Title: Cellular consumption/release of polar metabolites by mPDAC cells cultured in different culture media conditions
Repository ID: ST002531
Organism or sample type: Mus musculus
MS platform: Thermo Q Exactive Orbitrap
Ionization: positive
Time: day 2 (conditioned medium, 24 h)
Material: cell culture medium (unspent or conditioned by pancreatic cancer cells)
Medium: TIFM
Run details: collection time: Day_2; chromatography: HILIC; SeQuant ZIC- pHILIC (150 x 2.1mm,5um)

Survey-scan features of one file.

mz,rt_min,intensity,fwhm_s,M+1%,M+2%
98.825,14.72,5.1e4,12,-,-
181.114,14.74,6.2e5,6,-,-
181.165,14.74,4.4e5,13,-,-
257.150,14.74,1.3e5,111,-,-
181.100,14.74,1.2e5,6,-,-
181.087,14.74,1.0e5,26,-,-
586.860,14.74,9.9e4,17,-,-
356.372,14.74,9.3e4,26,-,-
360.179,14.74,8.3e4,13,-,-
136.097,14.74,3.9e4,41,-,-
423.999,14.76,1.8e5,6,-,-
173.137,14.76,1.8e5,95,-,-
865.304,14.76,1.1e5,19,-,-
159.441,14.76,1.1e5,7,-,-
117.066,14.76,1.1e5,10,-,-
136.146,14.76,8.9e4,29,-,-
184.731,14.76,7.8e4,20,-,-
216.328,14.76,7.4e4,10,-,-
232.649,14.76,6.8e4,8,-,-
301.951,14.76,6.6e4,19,-,-
81.207,14.76,5.8e4,12,-,-
86.032,14.76,5.1e4,14,-,-
151.097,14.78,1.2e5,25,-,-
222.113,14.78,9.5e4,23,-,-
162.563,14.78,7.0e4,31,-,-
144.102,14.78,6.7e4,19,-,-
98.797,14.78,5.9e4,11,-,-
250.892,14.78,5.9e4,17,-,-
128.710,14.78,5.9e4,8,-,-
662.497,14.78,5.9e4,17,-,-
181.193,14.80,1.0e5,26,-,-
336.327,14.80,9.7e4,17,-,-
668.073,14.80,8.1e4,10,-,-
122.007,14.80,7.4e4,6,-,-
131.082,14.80,6.0e4,24,-,-
213.095,14.80,6.0e4,19,-,-
138.058,14.80,5.9e4,17,-,-
205.905,14.80,4.7e4,16,-,-
181.108,14.82,1.7e5,14,-,-
188.129,14.82,8.1e4,36,-,-
174.113,14.82,7.0e4,18,-,-
469.815,14.82,6.5e4,12,-,-
463.889,14.82,6.4e4,10,-,-
395.815,14.82,5.2e4,12,-,-
167.013,14.82,5.1e4,10,-,-
85.194,14.82,4.4e4,17,-,-
335.027,14.84,1.0e5,7,-,-
76.094,14.84,4.1e4,8,-,-
75.070,14.86,7.6e4,12,-,-
139.051,14.86,7.0e4,102,-,-
184.109,14.86,4.8e4,19,-,-
166.050,14.92,4.6e4,12,-,-
256.175,14.92,4.3e4,11,-,-
198.113,14.94,7.4e4,103,-,-
208.134,14.94,5.7e4,13,-,-
138.059,14.94,4.2e4,74,-,-
181.176,14.96,9.1e4,10,-,-
246.207,14.96,7.1e4,6,-,-
335.041,14.96,4.5e4,8,-,-
424.043,14.98,7.8e4,6,-,-
157.081,15.00,7.6e4,86,-,-
134.101,15.00,4.5e4,59,-,-
167.119,15.00,4.0e4,29,-,-
284.198,15.10,4.0e4,21,-,-
181.167,15.12,5.1e4,7,-,-
212.087,15.16,6.3e4,12,-,-
189.135,15.16,6.1e4,21,-,-
637.994,15.18,4.1e4,7,-,-
212.106,15.20,7.3e4,40,-,-
159.501,15.28,4.6e4,11,-,-
213.095,15.38,3.9e4,17,-,-
259.171,15.44,6.8e4,34,-,-
212.085,15.54,6.0e4,13,-,-
213.095,15.69,4.4e4,9,-,-
159.502,15.73,4.0e4,16,-,-
279.916,15.83,5.0e4,21,-,-
284.871,15.85,6.0e4,18,-,-
423.998,15.85,4.1e4,7,-,-
257.934,15.87,2.1e5,18,-,-
325.897,15.87,4.2e4,18,-,-
274.960,15.89,8.5e4,23,-,-
337.900,15.91,5.6e4,18,-,-
262.889,15.93,7.3e4,22,-,-
136.043,15.97,7.2e4,92,-,-
213.095,16.03,4.7e4,22,-,-
424.005,16.17,4.3e4,11,-,-
